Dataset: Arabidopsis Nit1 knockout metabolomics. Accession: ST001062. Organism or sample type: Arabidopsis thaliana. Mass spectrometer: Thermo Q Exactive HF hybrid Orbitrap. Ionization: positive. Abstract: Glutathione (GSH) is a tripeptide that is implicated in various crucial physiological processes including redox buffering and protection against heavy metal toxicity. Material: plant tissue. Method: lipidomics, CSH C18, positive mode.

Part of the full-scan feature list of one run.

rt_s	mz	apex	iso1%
315	794.5935	7.2e5	38
316	994.6293	1.7e6	81
316	1008.6469	6.6e5	97
317	906.5163	4.1e6	-
317	749.5345	3.6e6	41
317	226.8767	3.2e6	38
317	227.1273	2.4e6	-
317	226.8839	2.0e6	38
317	826.5961	1.9e6	43
317	227.1344	1.5e6	15
317	922.5058	8.2e5	60
317	629.2260	6.3e5	51
317	793.5682	5.4e5	-
317	771.5166	3.1e6	52
317	792.5618	6.5e5	-
317	953.6175	3.7e6	61
317	948.6625	2.6e6	68
317	921.5051	7.6e5	-
318	716.5238	5.2e6	42
318	814.5604	1.2e6	-
318	794.5677	1.1e6	-
318	695.4654	6.1e5	-
318	953.5302	3.6e6	71
318	704.5235	3.3e6	36
318	690.5087	1.4e6	39
318	575.5049	6.9e5	-
318	484.4519	6.9e5	48
318	304.2079	5.3e5	-
319	580.4945	3.6e6	36
319	714.5073	1.3e6	33
319	747.6104	1.1e6	58
319	756.5544	3.8e6	46
319	905.5806	3.6e6	60
319	887.5685	2.5e6	50
319	185.6314	2.3e6	-
319	765.6186	2.2e6	44
319	601.5192	1.6e6	46
319	185.6368	1.5e6	-
319	185.8821	1.1e6	-
319	611.4652	9.4e5	42
319	585.4508	8.5e5	31
319	185.8875	7.1e5	-
319	866.5895	6.4e5	-
319	627.5521	5.2e5	59
319	769.4890	5.2e5	65
319	606.5102	3.9e6	49
319	889.5123	3.0e6	71
319	888.6295	1.2e6	67
319	820.5855	7.1e5	63
320	187.0578	6.2e5	-
320	583.4157	5.7e5	-
320	131.1626	1.3e6	-
320	685.5545	1.0e6	58
320	816.6501	8.9e5	62
320	436.3427	8.3e5	-
320	605.5153	8.3e5	-
320	325.2209	7.1e5	-
321	786.6012	4.2e6	52
321	812.5809	1.4e6	50
321	786.5052	8.7e5	49
321	708.6312	6.0e5	-
321	445.3682	3.2e6	33
322	301.1413	2.0e6	18
322	406.7943	1.2e6	61
322	214.1056	5.0e5	-
323	751.5339	4.1e6	44
323	815.5659	3.8e6	54
323	746.5805	2.3e6	47
323	551.5043	2.3e6	44
323	745.5934	2.3e6	-
323	800.6564	2.2e6	60
323	484.4522	1.9e6	37
323	567.4208	1.6e6	44
323	512.4838	1.5e6	52
323	206.0896	1.2e6	-
323	691.6156	9.9e5	-
323	477.4465	9.1e5	32
323	314.2775	8.7e5	-
323	209.0811	8.7e5	-
323	805.6114	8.0e5	59
323	903.5646	7.9e5	52
323	745.6666	7.7e5	55
323	203.1797	7.4e5	-
323	258.0980	6.6e5	-
323	931.5717	6.1e5	-
323	271.2425	5.9e5	-
323	993.6319	5.8e5	-
323	228.1053	5.5e5	-
323	569.4358	5.2e5	37
324	669.5593	3.6e6	50
324	692.6368	3.0e6	59
324	423.3992	2.0e6	31
324	478.3900	7.0e5	-
324	217.1953	6.6e5	-
324	803.5971	5.3e5	57
324	664.6039	4.4e6	47
324	810.6093	3.7e6	47
324	522.5981	3.5e6	39
324	236.1679	2.2e6	9
324	538.5203	1.4e6	33
324	659.5367	1.4e6	-
324	653.4549	1.2e6	48
324	740.5484	1.1e6	57
324	923.5179	1.0e6	82
324	281.1655	8.0e5	-
324	441.4099	7.7e5	36
324	806.5329	6.8e5	41
324	158.1327	6.7e5	-
324	788.6261	5.0e6	51
324	615.4994	3.7e6	42
324	597.4885	9.6e5	35
324	158.1284	9.6e5	-
324	335.2585	5.6e5	-
324	191.0706	5.5e5	-
325	214.0803	1.1e6	-
325	626.5729	7.4e5	53
325	773.5320	1.6e6	46
325	931.5598	1.1e6	50
325	815.6414	8.6e5	-
326	190.3937	2.1e6	-
326	184.0736	8.2e5	-
327	339.2899	4.6e6	26
327	190.1430	4.4e6	12
327	311.2584	3.2e6	18
327	190.1486	2.9e6	13
327	577.5198	1.5e6	49
327	190.3993	1.3e6	-
327	489.3945	1.2e6	37
327	763.6766	5.8e5	59
327	337.2741	4.6e6	25
327	593.5146	3.2e6	47
327	193.1450	1.1e6	-
327	755.5670	7.4e5	-
327	193.1506	6.4e5	-
327	263.2373	6.1e5	-
327	193.3959	5.4e5	-
327	508.5458	5.1e5	-
328	800.6253	3.4e6	49
328	756.5544	1.3e6	-
328	793.5238	1.2e6	43
328	746.5964	7.9e5	-
328	665.6072	7.6e5	-
329	216.0951	9.3e5	-
329	512.4834	3.9e6	41
329	477.4464	9.4e5	45
330	1194.8197	4.1e6	78
330	214.1018	1.1e6	-
330	854.5913	5.7e5	-
330	808.5844	1.5e6	-
330	325.2209	6.1e5	-
330	214.1056	5.2e5	-
330	214.0804	1.4e6	-
331	556.5310	3.6e6	41
331	436.3426	7.2e5	-
331	578.5127	6.5e5	-
331	619.5305	8.8e5	-
332	826.6408	7.0e5	45
332	834.2211	6.4e5	73
332	692.5233	6.0e5	38
332	601.5191	5.2e5	42
332	594.5103	1.9e6	47
332	906.5164	8.1e5	-
332	226.8767	5.3e5	34
333	929.5051	2.3e6	81
333	563.4680	1.6e6	47
333	840.6573	7.6e5	57
333	552.4333	2.2e6	51
333	810.6262	7.2e5	62
334	905.5804	4.2e6	65
335	196.6528	3.9e6	13
335	809.0852	1.9e6	24
335	196.9035	1.8e6	-
335	490.4260	1.5e6	-
335	184.0736	9.4e5	-
335	824.5561	7.2e5	-
335	159.0113	7.0e5	-
335	876.5722	6.8e5	55
335	196.8976	3.0e6	-
335	797.5921	2.2e6	99
335	787.5366	9.9e5	-
335	491.4295	8.5e5	-
335	786.2103	5.1e5	33
335	304.2140	5.1e5	-
337	533.4206	7.6e5	-
337	680.5992	1.6e6	55
337	341.3057	5.6e5	-
337	902.6490	3.0e6	45
337	834.2208	2.0e6	59
337	740.5200	1.9e6	34
337	638.6086	1.3e6	43
337	834.6001	9.8e5	67
338	131.1626	1.5e6	-
338	998.2901	1.1e6	86
338	765.5505	5.3e5	-
339	838.5583	6.8e5	-
339	828.6886	1.3e6	54
339	610.1851	9.8e5	58
339	868.6451	7.9e5	52
339	819.5396	7.4e5	59
339	325.2210	6.9e5	-
